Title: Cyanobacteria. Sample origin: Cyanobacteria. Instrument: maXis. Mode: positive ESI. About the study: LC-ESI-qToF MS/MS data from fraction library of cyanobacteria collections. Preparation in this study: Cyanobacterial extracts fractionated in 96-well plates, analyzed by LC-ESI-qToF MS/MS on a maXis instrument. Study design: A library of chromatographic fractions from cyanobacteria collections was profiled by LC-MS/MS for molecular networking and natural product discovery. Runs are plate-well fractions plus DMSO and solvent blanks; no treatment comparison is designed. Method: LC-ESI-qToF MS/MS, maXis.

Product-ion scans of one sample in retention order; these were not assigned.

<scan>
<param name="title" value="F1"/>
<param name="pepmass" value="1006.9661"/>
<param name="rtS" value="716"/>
<peak_mz>494.564 495.565 430.909 362.924 498.903 226.953 496.569 158.962 535.465 496.343 294.937 537.479 883.527 265.974 702.860 669.954 868.783 537.900</peak_mz>
<y>100 53 14 12 11 11 8 8 7 7 6 6 6 5 5 5 5 5</y>
</scan>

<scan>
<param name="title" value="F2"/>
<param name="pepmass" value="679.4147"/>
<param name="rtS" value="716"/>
<peak_mz>455.216 375.248 567.338 456.217 376.258 568.343 457.224 677.468</peak_mz>
<y>100 29 19 16 10 6 4 3</y>
</scan>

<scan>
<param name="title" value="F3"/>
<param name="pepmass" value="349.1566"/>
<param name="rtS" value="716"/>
<peak_mz>347.131 347.177 142.117 311.120 171.096 291.198 276.173 307.230 283.127 305.151</peak_mz>
<y>100 75 63 57 54 54 53 52 49 47</y>
</scan>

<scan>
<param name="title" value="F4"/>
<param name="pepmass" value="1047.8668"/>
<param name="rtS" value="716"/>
<peak_mz>535.469 536.469 537.480 226.953 362.922</peak_mz>
<y>100 42 11 8 5</y>
</scan>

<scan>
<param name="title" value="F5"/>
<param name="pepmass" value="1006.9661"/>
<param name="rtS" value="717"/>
<peak_mz>494.566 495.566 362.931 226.952 497.567 702.860 884.535 591.275 430.911 496.574 205.090 460.881 212.075 962.730 379.265 422.812 541.319 787.773</peak_mz>
<y>100 46 24 23 12 11 11 10 10 9 8 7 7 7 7 7 7 7</y>
</scan>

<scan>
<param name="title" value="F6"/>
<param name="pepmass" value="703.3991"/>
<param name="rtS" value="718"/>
<peak_mz>430.914 226.951 158.962 362.930 545.356 307.097 657.488 209.118 566.890 432.915 431.915 294.939 570.382 498.904 683.501 634.899 658.489 634.591</peak_mz>
<y>100 98 67 47 31 27 21 21 19 18 18 18 18 17 17 16 15 14</y>
</scan>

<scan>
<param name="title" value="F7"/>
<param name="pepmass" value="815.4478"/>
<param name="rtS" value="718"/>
<peak_mz>136.111 430.922 150.129 813.550 226.954 494.566 496.588 495.576 533.265 151.129 411.320 325.012 535.271 437.187 269.869 455.317 379.903 608.031</peak_mz>
<y>100 37 34 33 29 28 26 24 23 22 21 21 18 18 17 17 17 17</y>
</scan>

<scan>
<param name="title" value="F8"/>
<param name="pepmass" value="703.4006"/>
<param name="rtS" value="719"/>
<peak_mz>226.951 430.916 362.927 158.965 566.897 701.526 657.488 227.960 307.094 498.903 534.487 658.489 433.225 540.872 123.120 123.102 294.938 469.412</peak_mz>
<y>100 89 56 56 32 26 25 23 22 19 18 18 18 16 15 14 14 14</y>
</scan>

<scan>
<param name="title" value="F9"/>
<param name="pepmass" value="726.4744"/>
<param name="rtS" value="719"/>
<peak_mz>119.086 685.433 681.481 686.444 682.473 723.494 657.368 642.473 724.491 724.551 641.472 447.888 151.153 593.965 111.087 390.861 547.398 119.052</peak_mz>
<y>100 60 46 40 35 31 31 24 23 23 20 17 16 16 16 15 15 15</y>
</scan>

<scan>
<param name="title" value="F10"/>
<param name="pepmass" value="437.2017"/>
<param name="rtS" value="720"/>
<peak_mz>434.287 435.289 317.210 349.208 372.182 406.231 188.988 175.039 123.054 371.169 300.962 122.113 149.018 374.277 435.227 122.095 227.964 354.983</peak_mz>
<y>100 51 46 43 43 42 38 38 37 36 35 32 32 32 32 30 29 29</y>
</scan>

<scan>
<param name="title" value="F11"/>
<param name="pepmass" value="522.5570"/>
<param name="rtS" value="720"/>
<peak_mz>270.317 520.575 519.850 455.308 465.528 519.555 340.345 317.920 388.853 519.801 520.409 519.466 216.927 453.281 319.963 429.248 261.171 232.984</peak_mz>
<y>100 65 58 53 51 49 48 48 47 47 43 38 38 37 35 34 33 33</y>
</scan>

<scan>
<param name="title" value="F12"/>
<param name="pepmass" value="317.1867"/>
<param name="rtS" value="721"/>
<peak_mz>315.228 315.109 315.178 124.089 315.139 194.098 129.073 126.069 231.120 249.935 138.065 109.103 189.092 125.075 166.106 239.122 161.063 279.231</peak_mz>
<y>100 41 33 21 19 18 18 17 17 16 15 15 15 14 14 14 14 14</y>
</scan>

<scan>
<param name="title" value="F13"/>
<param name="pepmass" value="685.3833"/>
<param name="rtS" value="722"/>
<peak_mz>683.433 664.464 683.579 681.484 226.949 239.100 270.988 412.996 682.465 362.924 271.073 399.300 276.168 524.931 637.667 437.245 682.636 683.029</peak_mz>
<y>100 16 16 14 14 11 10 10 10 10 10 9 9 9 9 8 8 8</y>
</scan>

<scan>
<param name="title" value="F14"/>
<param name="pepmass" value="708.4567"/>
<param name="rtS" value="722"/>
<peak_mz>495.267 663.455 551.330 439.203 552.332 496.270 607.388 664.456 608.396 440.203 665.464 706.541 553.341 383.138 138.093 497.273 147.086 226.952</peak_mz>
<y>100 77 49 40 34 29 19 18 15 10 10 9 9 7 6 6 6 6</y>
</scan>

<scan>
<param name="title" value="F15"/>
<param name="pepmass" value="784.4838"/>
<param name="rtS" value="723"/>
<peak_mz>122.097 226.954 123.099 782.533 135.006 430.908 447.896 90.991 663.452 526.384 719.860 158.964 172.137 563.305 452.287 782.599 165.082 244.963</peak_mz>
<y>100 19 17 13 12 10 9 8 8 8 8 8 7 7 7 7 7 7</y>
</scan>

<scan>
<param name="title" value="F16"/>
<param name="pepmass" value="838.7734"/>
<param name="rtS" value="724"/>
<peak_mz>226.950 173.080 430.915 634.873 771.487 702.850 494.565 174.081 265.961 685.437 522.600 498.901 310.131 566.887 362.927 507.823 770.839 178.167</peak_mz>
<y>100 83 28 21 20 20 18 17 17 17 16 15 15 14 14 14 14 13</y>
</scan>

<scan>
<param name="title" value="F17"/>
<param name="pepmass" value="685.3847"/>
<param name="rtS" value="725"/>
<peak_mz>683.435</peak_mz>
<y>100</y>
</scan>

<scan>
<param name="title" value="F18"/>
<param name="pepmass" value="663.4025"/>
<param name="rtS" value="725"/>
<peak_mz>495.266 439.202 352.226 607.391 440.208 496.268 551.329 430.909 552.335 661.560 363.166 478.368 311.290 383.138 661.486 307.116 362.923 226.951</peak_mz>
<y>100 92 45 36 34 31 22 20 19 17 14 14 13 13 13 11 11 11</y>
</scan>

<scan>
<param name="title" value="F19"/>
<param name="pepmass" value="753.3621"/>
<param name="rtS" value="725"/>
<peak_mz>685.435 686.442 94.067 687.441 710.386 711.372 226.949 709.381 447.901 243.948 750.543 751.536 548.964 419.737 751.465 362.242 721.511 640.859</peak_mz>
<y>100 67 17 14 14 13 12 12 11 11 11 10 9 8 8 8 8 7</y>
</scan>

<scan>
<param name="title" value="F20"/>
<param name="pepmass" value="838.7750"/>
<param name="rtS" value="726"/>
<peak_mz>173.079 226.953 362.928 770.849 174.081 430.913 294.940 836.543 158.966 566.882 175.123 176.136 702.860 178.159 685.431 687.443 150.127 429.392</peak_mz>
<y>100 41 30 23 20 16 16 15 14 13 11 11 10 9 9 9 8 8</y>
</scan>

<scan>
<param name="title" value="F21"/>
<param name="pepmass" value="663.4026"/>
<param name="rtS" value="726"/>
<peak_mz>439.205 495.263 496.269 383.140 607.389 551.335 497.275 608.392 362.927 552.328 440.206 226.951 199.109 660.471 364.176 661.505 352.223 659.482</peak_mz>
<y>100 84 74 58 41 32 31 29 28 26 25 18 16 15 13 12 11 11</y>
</scan>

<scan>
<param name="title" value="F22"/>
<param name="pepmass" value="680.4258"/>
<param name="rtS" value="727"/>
<peak_mz>663.452 495.265 664.456 551.329 496.270 455.216 665.465 608.395 439.204 607.398 552.333 678.398 375.250 677.420 383.145 440.204 474.933 553.339</peak_mz>
<y>100 68 37 24 15 13 12 9 9 7 6 6 6 5 5 5 4 4</y>
</scan>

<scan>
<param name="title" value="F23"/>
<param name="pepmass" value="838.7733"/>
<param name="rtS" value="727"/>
<peak_mz>173.078 226.951 702.858 158.966 174.086 634.876 566.887 362.922 176.137 685.437 227.959 270.978 294.941 430.909 364.928 175.127 226.983 243.945</peak_mz>
<y>100 52 27 22 19 17 17 16 14 13 10 10 10 10 9 8 8 8</y>
</scan>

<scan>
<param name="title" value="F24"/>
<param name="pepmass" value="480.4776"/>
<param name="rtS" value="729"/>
<peak_mz>441.173 256.191 226.894 443.170 442.177 205.037 257.191 172.994 478.391 444.160 284.216 172.116 228.172 326.261 322.863 477.127 236.918 340.263</peak_mz>
<y>100 59 28 28 25 21 21 19 18 18 17 16 16 16 16 16 16 16</y>
</scan>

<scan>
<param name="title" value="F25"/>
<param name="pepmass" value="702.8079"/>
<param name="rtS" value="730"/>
<peak_mz>226.888 430.793 495.125 701.210 158.919 551.171 663.266 362.823 439.075 498.756 607.212 699.316 499.769 363.074 699.380 700.300 634.701 383.045</peak_mz>
<y>100 78 64 61 51 37 35 33 23 21 20 20 17 15 13 13 12 11</y>
</scan>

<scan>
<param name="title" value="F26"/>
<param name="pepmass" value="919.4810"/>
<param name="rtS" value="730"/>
<peak_mz>257.029 226.886 261.060 917.312 591.093 243.874 262.056 503.108 259.006 917.430 916.442 259.041 261.029 901.288 441.166 719.651 583.708 223.034</peak_mz>
<y>100 42 30 30 27 20 19 19 18 18 17 17 17 16 15 15 15 14</y>
</scan>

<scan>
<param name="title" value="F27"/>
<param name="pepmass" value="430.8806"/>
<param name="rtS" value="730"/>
<peak_mz>226.823 158.876 429.076 311.116 362.723 228.828 427.992 294.771 227.823 428.810 429.022 90.930 383.006 136.035 374.056 124.965 252.747 226.878</peak_mz>
<y>100 27 26 12 10 10 7 6 6 6 5 5 5 4 4 4 4 4</y>
</scan>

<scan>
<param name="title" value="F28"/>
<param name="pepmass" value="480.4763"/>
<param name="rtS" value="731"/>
<peak_mz>441.045 256.122 478.272 442.048 284.125 257.118 298.178 411.040 158.876 254.137 343.030 186.942 477.100 322.968 394.208 478.966 476.998 242.141</peak_mz>
<y>100 68 51 42 39 37 34 27 26 26 26 25 25 24 24 23 23 22</y>
</scan>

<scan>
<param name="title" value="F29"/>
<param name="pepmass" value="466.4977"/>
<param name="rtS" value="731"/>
<peak_mz>150.040 463.512 226.819 463.029 463.975 451.219 265.813 373.986 288.841 159.880 464.954 464.272 464.473 155.063 172.026 242.785 107.902 115.988</peak_mz>
<y>100 86 76 72 67 56 55 53 50 49 49 46 45 43 43 43 39 39</y>
</scan>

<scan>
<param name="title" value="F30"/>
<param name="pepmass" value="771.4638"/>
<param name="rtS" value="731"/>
<peak_mz>226.822 108.019 634.517 158.873 566.569 362.721 441.013 702.453 769.321 768.132 636.513 514.947 700.127 448.062 515.950 90.926 660.139 243.804</peak_mz>
<y>100 63 27 23 22 20 18 16 13 12 12 11 11 9 9 8 8 8</y>
</scan>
